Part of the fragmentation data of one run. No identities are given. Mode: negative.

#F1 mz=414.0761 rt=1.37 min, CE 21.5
265.1477 100
266.1512 8
370.0874 5
99.9245 2
299.8882 1
363.9979 1
266.1265 1
164.8990 1

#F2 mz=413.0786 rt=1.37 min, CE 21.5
265.1477 100
154.8942 15
321.0687 12
367.0736 5
138.8993 3
353.0587 3
99.9244 2
164.9224 2
104.9932 2
108.9567 2

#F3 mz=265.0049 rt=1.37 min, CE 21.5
96.9582 100
70.0814 55

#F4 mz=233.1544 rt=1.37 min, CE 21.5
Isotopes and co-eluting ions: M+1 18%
233.1543 100
71.0531 10
188.9432 5
71.0489 5
148.9880 3

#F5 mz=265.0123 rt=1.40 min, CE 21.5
96.9583 100
70.0903 56

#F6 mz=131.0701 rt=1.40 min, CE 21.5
99.9243 100
113.9247 61
87.0436 42
131.0700 32
85.0643 8
53.9425 4

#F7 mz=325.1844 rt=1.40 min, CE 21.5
325.1830 100
226.8784 3
171.1003 3

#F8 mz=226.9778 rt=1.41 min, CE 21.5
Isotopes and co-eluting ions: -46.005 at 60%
112.9841 100
212.8954 7

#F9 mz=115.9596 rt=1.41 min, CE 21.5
99.9243 100
70.7436 17
115.9617 5

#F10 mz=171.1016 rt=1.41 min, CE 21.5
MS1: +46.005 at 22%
171.1017 100
127.0753 30
115.9193 25
127.9559 11
99.9242 9
127.1114 9
134.8932 8
113.9247 7
114.9328 6
88.9115 5

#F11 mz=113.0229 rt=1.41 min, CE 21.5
68.9942 100

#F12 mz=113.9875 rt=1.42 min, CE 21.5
68.9942 100
69.9976 89
97.9297 50
113.9876 13
65.9212 5
51.0438 4

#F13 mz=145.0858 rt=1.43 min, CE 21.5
115.9193 100
100.9321 72
116.9194 9
99.9242 9
101.9323 7
116.9273 4
70.9342 4
145.0859 1
132.9218 1

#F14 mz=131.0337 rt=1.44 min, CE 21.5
99.9243 100
113.9248 89
87.0435 21
85.0642 13
90.0148 6
60.9893 5
98.0925 5
125.1094 5

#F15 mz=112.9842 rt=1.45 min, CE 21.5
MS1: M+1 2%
68.9942 100
112.9842 10
70.4820 1

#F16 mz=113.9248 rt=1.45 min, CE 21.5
113.9248 100
68.9942 23
69.9976 20
97.9296 12
71.1033 5
52.9035 1

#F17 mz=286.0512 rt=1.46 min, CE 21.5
260.0718 100
115.9193 55
116.9272 32
286.0514 21
242.0613 18
99.9245 13
181.8603 9
181.0938 7
185.2189 6

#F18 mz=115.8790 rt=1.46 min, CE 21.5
99.9243 100
69.0110 10
69.0067 9
115.8767 5

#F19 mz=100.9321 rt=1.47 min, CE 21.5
100.9321 100
83.9294 1

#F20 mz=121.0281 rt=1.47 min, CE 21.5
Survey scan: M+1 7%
121.0281 100
73.0003 1

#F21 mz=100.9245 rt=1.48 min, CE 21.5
100.9245 100
83.9292 1

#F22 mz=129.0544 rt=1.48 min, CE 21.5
99.9243 100
85.0276 51
129.0546 47
97.9296 40

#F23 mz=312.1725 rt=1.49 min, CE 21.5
312.1718 100
71.0758 8
171.1015 7
172.1048 5
71.0806 4
294.2163 3
202.1155 2

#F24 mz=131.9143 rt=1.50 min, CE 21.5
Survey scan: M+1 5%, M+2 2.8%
115.9193 100
68.9704 21
99.9243 20
100.9322 6
115.9589 1

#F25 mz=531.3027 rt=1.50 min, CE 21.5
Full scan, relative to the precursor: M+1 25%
265.1478 100
265.1762 5
350.6970 3
273.2134 3
512.8804 3
318.9283 3
494.9512 3
257.7196 2
235.0878 2
203.2347 2

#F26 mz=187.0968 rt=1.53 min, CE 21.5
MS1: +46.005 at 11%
187.0968 100
125.0959 42
113.9247 23
97.9298 10
99.9243 9
98.9375 9
142.9280 7
115.9193 4
59.0123 4
141.1272 4

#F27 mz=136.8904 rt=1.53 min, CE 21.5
136.8905 100
93.0331 11
93.0444 5
76.0668 2

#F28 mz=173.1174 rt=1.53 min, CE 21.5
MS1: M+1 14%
116.9271 100
173.1172 98
99.9243 88
115.9193 80
111.0800 37
100.9320 26
59.0123 19
129.9347 15
101.9398 8
127.1116 7

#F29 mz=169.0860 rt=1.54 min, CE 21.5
125.0959 100
169.0858 37
141.1530 7
134.8929 7

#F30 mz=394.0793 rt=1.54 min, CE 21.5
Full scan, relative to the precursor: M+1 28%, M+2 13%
334.1660 100
225.9976 51
180.8895 17
181.8895 10
293.1794 9
195.9990 6
294.1701 5
179.8814 5
116.9273 4
112.0028 4

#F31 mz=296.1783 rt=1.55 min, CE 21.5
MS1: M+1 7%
296.1790 100
200.8577 3
102.8660 1
75.0009 1

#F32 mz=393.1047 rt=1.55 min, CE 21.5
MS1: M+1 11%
180.8895 100
393.1034 33
116.9272 20
68.8977 18
68.8935 17
313.1472 11
115.9192 5
100.9323 2
375.1292 2
98.0883 1

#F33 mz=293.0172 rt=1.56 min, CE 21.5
96.9592 100

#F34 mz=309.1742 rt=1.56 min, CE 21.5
309.1739 100
69.9084 27
291.1970 21
209.1164 5
171.1013 5
155.1063 4
265.2160 3
52.9472 2

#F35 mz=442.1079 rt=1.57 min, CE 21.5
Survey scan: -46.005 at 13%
293.1794 100
294.1833 9
398.1168 4
154.8941 2
442.1086 2
128.1332 2
167.8704 1
67.0263 1

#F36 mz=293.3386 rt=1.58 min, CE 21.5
96.9582 100

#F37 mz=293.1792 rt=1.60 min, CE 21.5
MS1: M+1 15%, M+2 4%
293.1792 100
96.9581 1

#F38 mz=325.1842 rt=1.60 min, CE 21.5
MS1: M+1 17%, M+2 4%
325.1841 100
325.2459 1
325.1049 1

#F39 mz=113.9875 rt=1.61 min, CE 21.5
68.9942 100
69.9976 85
97.9298 47
113.9875 18
55.9130 4

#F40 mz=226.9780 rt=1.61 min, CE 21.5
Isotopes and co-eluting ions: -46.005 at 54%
112.9842 100
68.9940 8
197.8561 5
56.0209 5
58.0682 4

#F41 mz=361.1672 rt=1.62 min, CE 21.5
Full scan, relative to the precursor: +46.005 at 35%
293.1789 100
71.0767 10
71.0811 9
71.0843 8
71.0875 6
112.0142 5
59.9394 4
293.1459 3

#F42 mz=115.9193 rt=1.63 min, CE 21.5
115.9193 100
99.9243 11

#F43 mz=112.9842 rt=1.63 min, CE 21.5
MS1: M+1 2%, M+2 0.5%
68.9942 100
112.9842 10
70.4806 2

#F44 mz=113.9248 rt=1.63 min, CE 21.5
113.9248 100
68.9942 19
69.9976 17
97.9298 10
71.1013 2
71.1053 2

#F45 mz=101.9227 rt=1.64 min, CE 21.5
99.9243 100
101.9226 32
83.9293 1

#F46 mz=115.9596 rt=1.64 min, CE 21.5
99.9243 100
115.9579 7

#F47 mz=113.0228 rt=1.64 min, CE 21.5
68.9942 100
69.2225 1

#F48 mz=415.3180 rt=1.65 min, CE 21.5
71.0771 100
102.0544 99
71.0818 60
71.0848 45
99.9243 44
199.8506 42
197.8553 39
198.8633 38
393.7190 35
285.2779 31

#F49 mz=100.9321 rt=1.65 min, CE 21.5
100.9321 100
70.3453 4

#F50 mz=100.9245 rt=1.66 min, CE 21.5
100.9245 100
83.9292 1

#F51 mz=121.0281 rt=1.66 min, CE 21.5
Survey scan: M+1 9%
121.0281 100
69.6322 8
69.6365 5
97.2654 1
94.0287 1
55.2453 1
50.4916 1
54.5856 1

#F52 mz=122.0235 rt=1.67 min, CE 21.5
122.0232 100
94.0282 35
91.9741 9

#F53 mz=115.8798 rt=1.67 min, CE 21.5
99.9243 100
115.8807 6

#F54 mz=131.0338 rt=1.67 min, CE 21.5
99.9243 100
113.9249 92
87.0435 15
131.0337 12
85.0643 5
107.0966 4

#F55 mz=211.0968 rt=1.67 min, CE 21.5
167.1069 100
116.9281 64
211.0978 42
175.9036 18

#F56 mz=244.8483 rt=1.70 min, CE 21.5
200.8582 100
99.9242 17
170.9066 6
180.9874 5
151.0587 5
143.8492 5

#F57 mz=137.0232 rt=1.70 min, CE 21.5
137.0233 100
93.0330 28
93.0441 8
61.9511 6

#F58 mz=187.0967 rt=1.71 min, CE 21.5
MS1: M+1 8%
187.0967 100
125.0958 44
113.9248 30
99.9243 18
98.9376 12
97.9297 11
142.9277 10
59.0123 3

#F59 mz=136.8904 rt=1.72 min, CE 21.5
136.8904 100
93.0331 9
123.0723 2

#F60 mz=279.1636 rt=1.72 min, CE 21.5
279.1632 100
129.0179 9
53.0242 3
102.9137 3
75.9075 3

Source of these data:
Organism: Solanum lycopersicum
Acquired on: Thermo Q Exactive Plus Orbitrap
Run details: strain: Moneymaker; treatment: control (no waterlogging); material: roots; method: C30 reversed phase, negative mode; extract: isopropanol/chloroform/methanol lipid extraction; chromatography: Reversed phase; Thermo Accucore C30 (150 x 2.1mm,2.6um)
Data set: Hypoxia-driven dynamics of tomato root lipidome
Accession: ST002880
